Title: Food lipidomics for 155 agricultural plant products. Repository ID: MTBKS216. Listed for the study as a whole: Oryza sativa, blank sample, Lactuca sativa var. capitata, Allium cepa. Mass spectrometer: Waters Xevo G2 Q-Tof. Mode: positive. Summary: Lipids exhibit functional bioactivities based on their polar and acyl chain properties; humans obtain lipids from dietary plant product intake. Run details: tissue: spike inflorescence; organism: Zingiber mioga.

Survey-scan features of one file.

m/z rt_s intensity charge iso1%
1035.928 570 5.1e2 - -
1001.897 570 4.5e2 - -
951.763 570 3.4e2 - -
409.383 570 1.7e3 1 43
1000.876 570 4.3e2 - -
149.020 571 6.8e2 - -
758.573 571 6.0e2 - -
830.738 571 3.7e2 - -
968.863 572 1.3e3 1 50
838.787 572 6.4e2 - -
829.699 572 6.1e2 - -
872.770 572 4.2e2 - -
958.883 572 8.1e2 - -
171.148 572 5.5e2 - -
695.449 572 5.5e2 - -
392.292 572 5.2e2 - -
301.218 572 5.0e2 - -
936.819 572 3.6e2 - -
139.121 572 3.3e2 - -
904.858 573 6.9e2 - -
894.846 573 5.8e2 - -
688.489 573 5.4e2 - -
691.506 573 5.4e2 - -
892.835 573 1.5e3 - -
836.776 573 9.9e2 1 50
863.801 574 1.5e3 1 26
1009.886 574 6.0e2 - -
673.481 574 5.6e2 - -
601.437 574 4.2e2 - -
918.850 574 1.2e3 - -
959.896 574 8.0e2 - -
1046.925 574 7.7e2 - -
902.802 574 5.2e2 - -
279.165 574 4.2e2 - -
998.726 574 4.1e2 - -
188.958 574 9.2e2 - -
874.769 574 3.5e2 - -
697.664 574 4.9e2 - -
692.534 574 3.5e2 - -
919.854 575 8.9e2 - -
973.904 575 8.2e2 - -
696.664 575 6.3e2 - -
1076.995 575 4.2e2 - -
936.801 575 3.8e2 - -
695.478 575 3.3e2 - -
1321.130 576 7.4e2 - -
147.931 576 1.1e3 - -
1000.901 576 7.1e2 - -
968.856 576 6.2e2 - -
984.894 576 5.3e2 - -
1013.916 576 4.2e2 - -
864.793 576 4.2e2 - -
782.581 576 4.0e2 - -
998.886 576 1.6e3 - -
932.840 576 1.3e3 - -
1036.981 576 6.9e2 - -
961.806 576 6.6e2 - -
392.293 576 5.3e2 - -
338.338 576 3.8e2 - -
862.803 577 2.0e3 - -
696.674 577 1.2e3 - -
1023.935 577 9.3e2 1 67
169.134 577 8.6e2 - -
437.416 577 6.6e2 - -
836.792 577 6.1e2 - -
1056.981 577 3.9e2 - -
167.035 577 5.7e2 - -
864.823 577 4.5e2 - -
427.379 577 4.5e2 - -
1035.977 577 1.5e3 - -
714.512 577 1.0e3 - -
1077.017 577 6.6e2 - -
151.123 577 5.4e2 - -
1036.963 578 8.2e2 - -
190.960 578 6.8e2 - -
708.664 578 6.2e2 - -
1322.248 578 4.6e2 - -
690.496 578 1.1e3 - -
697.671 578 5.4e2 - -
697.484 578 3.9e2 - -
114.089 578 3.4e2 - -
149.932 578 1.1e3 - -
714.493 578 6.2e2 - -
1322.101 578 3.5e2 - -
974.885 578 3.4e2 - -
683.658 578 1.0e3 - -
111.093 578 9.8e2 - -
688.495 578 6.1e2 - -
129.106 578 4.8e2 - -
171.150 578 4.4e2 - -
1347.270 578 3.6e2 1 72
1295.230 578 3.5e2 - -
1035.956 579 1.1e3 - -
919.850 579 9.2e2 - -
758.565 579 7.5e2 - -
301.215 579 6.1e2 - -
960.858 579 3.4e2 - -
391.284 579 2.0e3 - -
1281.138 579 1.3e3 - -
656.635 579 5.7e2 - -
971.879 579 4.0e2 - -
139.120 579 3.3e2 - -
682.651 579 1.3e3 - -
715.509 579 7.4e2 - -
1283.141 579 7.0e2 - -
878.813 579 7.0e2 - -
960.884 579 4.3e2 - -
1296.235 579 3.9e2 - -
918.843 579 1.3e3 - -
1323.223 579 4.1e2 - -
688.700 579 3.6e2 - -
900.800 580 7.2e2 - -
1283.118 580 5.6e2 - -
717.512 580 3.7e2 - -
712.485 580 3.6e2 - -
944.871 580 3.6e2 - -
149.024 580 1.1e3 - -
716.526 580 7.9e2 - -
171.147 580 5.7e2 - -
1322.253 580 3.7e2 - -
391.281 580 1.8e3 - -
114.091 580 5.6e2 - -
756.547 580 3.8e2 - -
1321.136 580 3.7e2 - -
918.856 580 1.2e3 - -
695.461 580 3.4e2 - -
683.669 581 6.0e2 - -
712.499 581 6.0e2 - -
780.563 581 3.6e2 - -
898.773 581 3.4e2 - -
782.572 581 3.3e2 - -
600.443 581 7.1e2 - -
1281.087 581 6.4e2 - -
427.377 581 6.1e2 - -
958.834 581 5.0e2 - -
169.131 581 6.3e2 - -
683.653 581 5.8e2 1 40
715.497 581 4.4e2 - -
1282.144 582 1.2e3 - -
1061.995 582 9.7e2 - -
919.850 582 8.3e2 - -
601.433 582 4.4e2 - -
863.792 582 4.2e2 - -
766.738 582 1.3e3 1 54
190.960 582 6.2e2 - -
397.388 582 5.5e2 - -
155.117 582 5.3e2 - -
427.386 582 5.1e2 - -
716.517 582 4.9e2 - -
338.338 582 3.9e2 - -
170.129 582 1.2e3 - -
125.108 582 7.1e2 - -
139.123 582 6.8e2 - -
692.519 582 6.1e2 - -
782.560 582 5.7e2 - -
129.099 582 4.0e2 - -
718.532 582 4.0e2 - -
947.862 582 3.4e2 - -
1061.974 582 9.9e2 - -
167.034 582 6.6e2 - -
279.158 582 4.8e2 - -
391.270 583 8.0e2 - -
690.482 583 7.3e2 - -
397.378 583 5.7e2 - -
760.574 583 4.3e2 - -
862.784 583 3.6e2 - -
395.363 583 1.0e3 - -
575.497 583 6.8e2 - -
694.652 583 6.1e2 - -
682.659 583 5.2e2 - -
714.517 583 9.5e2 - -
688.478 583 8.1e2 - -
149.936 583 6.5e2 - -
697.665 583 5.4e2 - -
1024.907 583 5.4e2 - -
427.373 583 4.2e2 - -
880.834 583 1.5e3 1 83
719.526 583 4.7e2 - -
876.803 583 4.3e2 - -
129.105 583 4.3e2 - -
1203.038 584 1.4e3 1 94
944.853 584 5.0e2 - -
689.497 585 4.2e2 - -
780.540 585 4.0e2 - -
600.437 585 7.6e2 - -
976.890 585 7.3e2 - -
920.861 585 6.6e2 - -
881.848 585 5.4e2 - -
999.719 585 5.0e2 - -
927.759 585 3.3e2 1 71
714.506 586 1.1e3 - -
911.800 586 1.0e3 1 62
301.217 586 8.2e2 - -
190.958 586 7.8e2 - -
1025.925 586 4.2e2 - -
183.147 586 4.1e2 - -
947.872 586 2.5e3 - -
1023.934 586 7.1e2 - -
716.515 586 5.7e2 - -
963.880 586 4.5e2 - -
203.180 586 3.7e2 - -
1036.959 586 3.4e2 - -
962.895 587 3.5e2 - -
984.902 587 1.1e3 1 37
1308.145 587 6.6e2 - -
909.853 588 1.9e3 - -
147.932 588 1.2e3 - -
1023.913 588 7.6e2 - -
953.889 588 6.5e2 1 50
921.865 588 4.6e2 - -
936.859 588 4.5e2 - -
1307.171 589 5.5e2 - -
944.866 589 1.2e3 1 55
151.125 589 3.7e2 - -
1349.276 590 1.1e3 1 128
1375.281 590 9.0e2 1 101
1323.273 590 8.8e2 - -
1332.255 590 4.6e2 - -
876.821 590 4.2e2 - -
970.884 591 1.4e3 - -
697.658 591 1.4e3 - -
670.649 591 1.1e3 1 43
937.818 591 5.7e2 - -
971.874 592 7.9e2 - -
946.880 592 5.5e2 - -
301.223 592 4.3e2 - -
1323.291 592 3.5e2 - -
599.504 592 3.3e2 - -
696.671 593 2.0e3 - -
391.285 593 1.7e3 - -
974.901 593 1.5e3 - -
973.891 593 1.3e3 - -
697.470 593 4.9e2 - -
1039.002 593 4.5e2 - -
937.859 593 3.7e2 - -
1229.045 594 2.4e3 - -
1323.150 594 4.9e2 - -
688.499 594 4.0e2 1 51
114.095 594 3.9e2 - -
938.829 594 3.8e2 - -
1270.071 594 6.9e2 1 44
1350.298 594 5.9e2 - -
953.796 594 5.0e2 - -
128.108 594 4.8e2 - -
738.703 595 6.5e2 - -
149.025 595 1.0e3 - -
960.876 595 9.1e2 - -
139.124 595 4.4e2 - -
960.908 596 7.9e2 - -
1048.987 596 5.0e2 1 45
169.132 596 8.7e2 - -
935.861 596 6.9e2 - -
575.500 596 6.4e2 - -
1324.141 596 4.3e2 - -
756.547 596 3.3e2 - -
716.519 596 8.4e2 - -
171.149 596 6.6e2 - -
207.156 596 5.1e2 - -
692.526 596 3.4e2 - -
891.825 596 7.8e2 - -
600.449 596 4.6e2 - -
780.540 596 4.0e2 - -
1000.928 596 3.4e2 - -
670.638 597 7.1e2 - -
392.287 597 4.8e2 - -
1009.896 597 7.7e2 - -
894.848 597 7.6e2 - -
900.802 597 6.8e2 - -
188.958 597 9.8e2 - -
1008.885 597 6.1e2 - -
1283.149 597 5.5e2 - -
714.503 597 1.0e3 - -
999.897 597 9.4e2 - -
188.960 597 6.6e2 - -
892.837 597 4.7e2 - -
688.488 597 4.1e2 - -
1008.898 598 8.8e2 - -
895.841 598 3.3e2 - -
890.856 598 7.5e2 - -
696.643 598 6.4e2 - -
1284.149 598 5.6e2 - -
718.524 598 4.8e2 - -
974.922 598 3.5e2 - -
780.555 598 6.1e2 - -
900.784 598 3.5e2 - -
1283.116 599 4.6e2 - -
715.508 599 4.4e2 - -
1009.899 599 5.2e2 - -
125.103 599 3.6e2 - -
690.504 599 1.3e3 - -
139.122 599 3.4e2 - -
781.739 599 3.3e2 - -
427.377 600 1.0e3 - -
891.802 600 4.1e2 - -
114.094 600 3.8e2 - -
932.873 600 1.3e3 - -
391.284 600 1.9e3 - -
712.494 600 4.0e2 - -
718.535 600 3.3e2 - -
1206.051 600 8.8e2 1 64
1350.159 600 5.1e2 - -
149.934 601 1.0e3 - -
301.217 601 7.6e2 - -
1179.022 601 5.7e2 - -
996.896 601 5.0e2 - -
691.499 601 5.3e2 - -
894.850 601 4.3e2 - -
718.548 601 3.6e2 - -
920.864 601 6.7e2 1 55
783.570 601 3.6e2 - -
582.431 601 3.4e2 - -
1205.041 601 1.6e3 - -
961.893 602 8.8e2 - -
155.117 602 5.8e2 - -
129.103 602 4.3e2 - -
1206.022 602 9.7e2 - -
1349.160 602 4.4e2 1 98
996.883 603 6.8e2 - -
691.510 603 6.4e2 - -
1178.996 603 6.4e2 - -
1180.028 603 4.7e2 - -
118.085 603 4.5e2 - -
1246.088 603 3.5e2 - -
758.572 603 6.4e2 - -
1309.155 604 7.1e2 - -
782.577 604 6.2e2 - -
718.523 604 3.8e2 - -
1000.918 604 8.9e2 - -
895.864 604 4.9e2 - -
392.285 604 3.3e2 - -
1001.938 604 6.2e2 - -
902.814 604 6.2e2 1 33
207.154 604 3.9e2 - -
171.152 604 7.0e2 - -
167.038 604 4.2e2 - -
1059.996 604 3.5e2 - -
759.566 604 3.5e2 - -
1026.940 605 7.7e2 1 87
190.960 605 7.0e2 - -
125.111 605 6.0e2 - -
900.793 605 3.9e2 - -
170.130 605 1.1e3 - -
999.901 605 7.3e2 - -
961.903 605 5.5e2 - -
920.853 605 4.6e2 - -
1028.915 605 4.4e2 - -
170.127 605 1.1e3 - -
1207.050 605 5.5e2 - -
1000.935 605 5.2e2 - -
1102.014 605 3.3e2 - -
1205.045 606 6.8e2 - -
987.907 606 5.9e2 - -
183.149 606 3.9e2 - -
601.447 606 3.6e2 - -
718.538 606 3.8e2 - -
902.802 606 4.5e2 - -
986.906 607 1.6e3 - -
892.839 607 5.4e2 - -
900.806 607 3.4e2 - -
1026.932 607 1.0e3 - -
690.511 607 9.1e2 - -
279.156 607 6.9e2 - -
714.519 607 6.8e2 - -
171.148 607 6.4e2 - -
170.133 607 1.1e3 - -
1025.910 608 7.7e2 - -
692.522 608 4.3e2 - -
338.334 608 3.8e2 - -
892.848 608 8.6e2 - -
691.494 608 5.0e2 - -
987.890 608 4.0e2 - -
301.217 608 5.3e2 - -
759.578 608 4.2e2 - -
171.143 608 4.1e2 - -
207.159 608 3.7e2 - -
949.902 608 3.3e2 - -
891.832 609 2.0e3 1 34
946.878 609 1.3e3 1 50
149.022 609 1.0e3 - -
691.514 609 5.0e2 - -
279.165 609 3.5e2 - -
688.488 609 3.3e2 - -
716.526 609 6.8e2 - -
199.172 609 5.0e2 - -
1060.001 609 3.5e2 - -
987.914 609 9.0e2 - -
871.573 609 4.1e2 - -
155.119 609 3.3e2 - -
301.213 610 6.2e2 - -
692.507 610 4.1e2 - -
149.931 610 1.0e3 - -
714.503 610 7.6e2 - -
183.149 610 4.3e2 - -
156.140 610 3.4e2 - -
716.516 610 7.2e2 - -
111.092 611 9.2e2 - -
758.574 611 6.5e2 - -
1273.126 611 5.6e2 - -
902.817 611 5.6e2 - -
909.870 611 1.3e3 - -
